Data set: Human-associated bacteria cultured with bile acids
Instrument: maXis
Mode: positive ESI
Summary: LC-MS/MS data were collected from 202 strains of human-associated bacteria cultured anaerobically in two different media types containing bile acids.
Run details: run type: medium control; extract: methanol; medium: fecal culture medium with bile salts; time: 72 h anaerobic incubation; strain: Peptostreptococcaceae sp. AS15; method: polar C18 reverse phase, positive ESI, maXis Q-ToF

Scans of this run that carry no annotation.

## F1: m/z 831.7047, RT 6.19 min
1) (632.920 8)
2) (541.857 8)
3) (387.017 9)
4) (222.898 9)
5) (185.082 12)
6) (184.074 100)
7) (173.091 10)
8) (168.966 9)
9) (158.970 14)
10) (128.061 10)

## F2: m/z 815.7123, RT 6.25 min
1) (551.503 5)
2) (506.882 4)
3) (490.284 5)
4) (336.926 11)
5) (243.945 4)
6) (200.951 9)
7) (185.078 17)
8) (184.073 100)
9) (174.959 4)
10) (86.094 7)

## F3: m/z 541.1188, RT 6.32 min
1) (541.124 100)
2) (374.691 10)
3) (310.954 10)
4) (288.856 10)
5) (283.265 10)
6) (252.269 10)
7) (226.891 11)
8) (200.956 28)
9) (158.969 20)
10) (130.960 9)

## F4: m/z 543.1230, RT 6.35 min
1) (543.116 23)
2) (541.119 100)
3) (340.317 7)
4) (301.058 7)
5) (292.867 6)
6) (290.885 8)
7) (269.867 8)
8) (211.072 6)
9) (200.949 31)
10) (133.994 10)

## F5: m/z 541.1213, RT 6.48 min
1) (541.122 100)
2) (439.165 5)
3) (299.064 5)
4) (283.060 4)
5) (265.272 6)
6) (256.260 6)
7) (226.884 8)
8) (200.950 24)
9) (176.005 4)
10) (150.044 5)

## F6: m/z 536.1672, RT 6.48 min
1) (415.039 22)
2) (387.091 11)
3) (344.974 18)
4) (300.056 12)
5) (299.063 100)
6) (283.103 14)
7) (281.052 40)
8) (167.052 13)
9) (149.044 31)
10) (128.951 22)

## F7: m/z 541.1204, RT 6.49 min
1) (541.123 100)
2) (538.307 5)
3) (417.048 4)
4) (336.927 3)
5) (282.284 3)
6) (265.269 3)
7) (264.274 5)
8) (226.878 3)
9) (200.954 29)
10) (158.097 4)

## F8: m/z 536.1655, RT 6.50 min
1) (359.027 16)
2) (300.070 25)
3) (299.061 100)
4) (283.045 17)
5) (281.050 33)
6) (264.272 20)
7) (239.097 19)
8) (225.042 17)
9) (167.054 29)
10) (147.065 25)

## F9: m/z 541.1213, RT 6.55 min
1) (541.124 100)
2) (415.054 5)
3) (301.058 5)
4) (299.065 6)
5) (264.270 11)
6) (252.876 5)
7) (202.900 4)
8) (200.954 28)
9) (183.152 4)
10) (147.060 6)

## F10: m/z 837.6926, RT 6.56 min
1) (837.692 32)
2) (781.599 29)
3) (780.589 58)
4) (778.609 37)
5) (766.029 20)
6) (656.604 53)
7) (654.622 52)
8) (362.927 29)
9) (226.953 61)
10) (184.075 100)

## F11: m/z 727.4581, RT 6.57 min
1) (727.459 39)
2) (666.491 12)
3) (542.492 11)
4) (477.207 15)
5) (320.859 15)
6) (252.875 17)
7) (184.071 100)
8) (146.980 12)
9) (90.976 14)
10) (86.096 21)

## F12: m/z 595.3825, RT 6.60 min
1) (595.383 100)
2) (537.399 10)
3) (354.301 10)
4) (337.340 10)
5) (312.337 9)
6) (252.876 12)
7) (214.177 10)
8) (200.949 16)
9) (184.886 9)
10) (91.056 11)

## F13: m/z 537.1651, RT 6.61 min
1) (415.037 31)
2) (344.977 31)
3) (300.066 27)
4) (299.065 100)
5) (281.051 41)
6) (264.264 25)
7) (200.952 26)
8) (167.054 37)
9) (149.043 33)
10) (147.069 29)

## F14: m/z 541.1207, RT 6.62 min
1) (541.120 100)
2) (301.064 3)
3) (299.062 7)
4) (283.047 6)
5) (265.270 3)
6) (264.270 8)
7) (252.267 4)
8) (227.042 3)
9) (200.955 15)
10) (167.057 3)

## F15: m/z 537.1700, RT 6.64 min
1) (344.974 59)
2) (300.062 41)
3) (299.062 100)
4) (282.048 35)
5) (281.050 86)
6) (264.265 80)
7) (223.061 27)
8) (200.952 61)
9) (167.056 59)
10) (149.044 40)

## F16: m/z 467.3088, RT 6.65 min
1) (467.308 100)
2) (423.313 12)
3) (318.179 12)
4) (303.853 12)
5) (288.014 26)
6) (255.064 13)
7) (169.124 13)
8) (142.940 12)
9) (128.953 12)
10) (111.084 13)

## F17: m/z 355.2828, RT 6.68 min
1) (355.281 100)
2) (251.159 7)
3) (199.147 7)
4) (119.054 7)
5) (109.095 9)
6) (101.038 8)
7) (93.070 6)
8) (91.021 9)
9) (80.947 7)
10) (78.971 6)

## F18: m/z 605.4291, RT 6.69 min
1) (605.423 61)
2) (603.412 9)
3) (338.352 9)
4) (336.928 23)
5) (226.948 9)
6) (204.179 9)
7) (200.952 100)
8) (179.143 9)
9) (128.953 10)
10) (84.058 10)

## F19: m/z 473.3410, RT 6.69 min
1) (473.343 100)
2) (471.356 5)
3) (392.390 7)
4) (289.095 5)
5) (285.277 6)
6) (200.953 22)
7) (174.952 5)
8) (169.099 5)
9) (135.002 7)
10) (119.092 5)

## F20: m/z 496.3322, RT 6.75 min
1) (496.328 68)
2) (493.219 11)
3) (455.353 13)
4) (437.194 12)
5) (226.951 100)
6) (174.141 12)
7) (158.962 75)
8) (140.969 11)
9) (90.977 37)
10) (83.060 18)

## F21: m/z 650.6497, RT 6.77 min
1) (632.657 3)
2) (310.928 5)
3) (282.282 13)
4) (265.271 19)
5) (264.269 100)
6) (252.270 7)
7) (242.942 3)
8) (221.235 3)
9) (200.956 4)
10) (190.948 5)

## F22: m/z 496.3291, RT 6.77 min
1) (496.326 43)
2) (494.296 13)
3) (316.063 13)
4) (227.008 12)
5) (226.952 54)
6) (226.877 30)
7) (158.964 100)
8) (95.090 14)
9) (90.976 56)
10) (83.062 13)

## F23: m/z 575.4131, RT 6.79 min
1) (575.415 100)
2) (537.353 9)
3) (437.194 11)
4) (346.799 10)
5) (304.991 10)
6) (301.080 9)
7) (243.945 9)
8) (234.226 9)
9) (200.949 16)
10) (185.882 10)

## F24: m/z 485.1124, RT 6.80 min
1) (485.117 100)
2) (483.280 15)
3) (438.282 12)
4) (437.261 19)
5) (361.028 15)
6) (315.156 14)
7) (242.291 12)
8) (229.234 15)
9) (193.121 16)
10) (186.913 11)

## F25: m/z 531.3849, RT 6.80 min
1) (531.389 100)
2) (529.429 7)
3) (347.181 6)
4) (346.785 8)
5) (324.286 6)
6) (285.273 6)
7) (237.108 8)
8) (158.964 18)
9) (107.087 7)
10) (90.977 28)

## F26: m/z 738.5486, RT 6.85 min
1) (738.555 73)
2) (736.487 20)
3) (735.474 15)
4) (674.506 19)
5) (672.645 29)
6) (264.927 27)
7) (200.949 27)
8) (185.076 21)
9) (184.074 100)
10) (90.975 17)

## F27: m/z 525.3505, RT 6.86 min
1) (525.347 100)
2) (523.602 30)
3) (522.597 29)
4) (346.804 13)
5) (320.867 17)
6) (252.872 13)
7) (184.889 31)
8) (181.089 12)
9) (107.070 12)
10) (85.104 12)

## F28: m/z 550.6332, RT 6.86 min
1) (550.631 100)
2) (547.399 7)
3) (547.360 8)
4) (532.358 7)
5) (493.342 6)
6) (298.326 6)
7) (275.948 6)
8) (269.868 6)
9) (184.889 6)
10) (175.035 6)

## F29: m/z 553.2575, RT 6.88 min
1) (553.256 100)
2) (551.632 30)
3) (551.390 4)
4) (550.629 38)
5) (467.354 3)
6) (420.186 5)
7) (419.180 7)
8) (291.085 3)
9) (181.052 3)
10) (158.965 5)

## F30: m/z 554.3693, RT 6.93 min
1) (554.371 58)
2) (552.632 40)
3) (551.632 100)
4) (484.321 8)
5) (467.304 8)
6) (437.286 12)
7) (402.254 8)
8) (216.923 10)
9) (158.967 19)
10) (137.049 8)

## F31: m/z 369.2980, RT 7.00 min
1) (369.293 100)
2) (367.159 10)
3) (314.064 16)
4) (253.096 10)
5) (219.135 11)
6) (200.949 11)
7) (185.890 13)
8) (184.891 24)
9) (166.124 11)
10) (142.957 12)

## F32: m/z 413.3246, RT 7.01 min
1) (413.327 100)
2) (353.010 4)
3) (341.189 6)
4) (319.970 8)
5) (295.155 4)
6) (266.081 7)
7) (195.002 4)
8) (119.084 7)
9) (80.949 16)

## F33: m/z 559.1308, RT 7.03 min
1) (559.131 100)
2) (357.146 6)
3) (357.064 3)
4) (301.212 3)
5) (226.951 3)
6) (224.062 4)
7) (223.069 3)
8) (222.910 3)
9) (218.922 4)
10) (158.965 9)
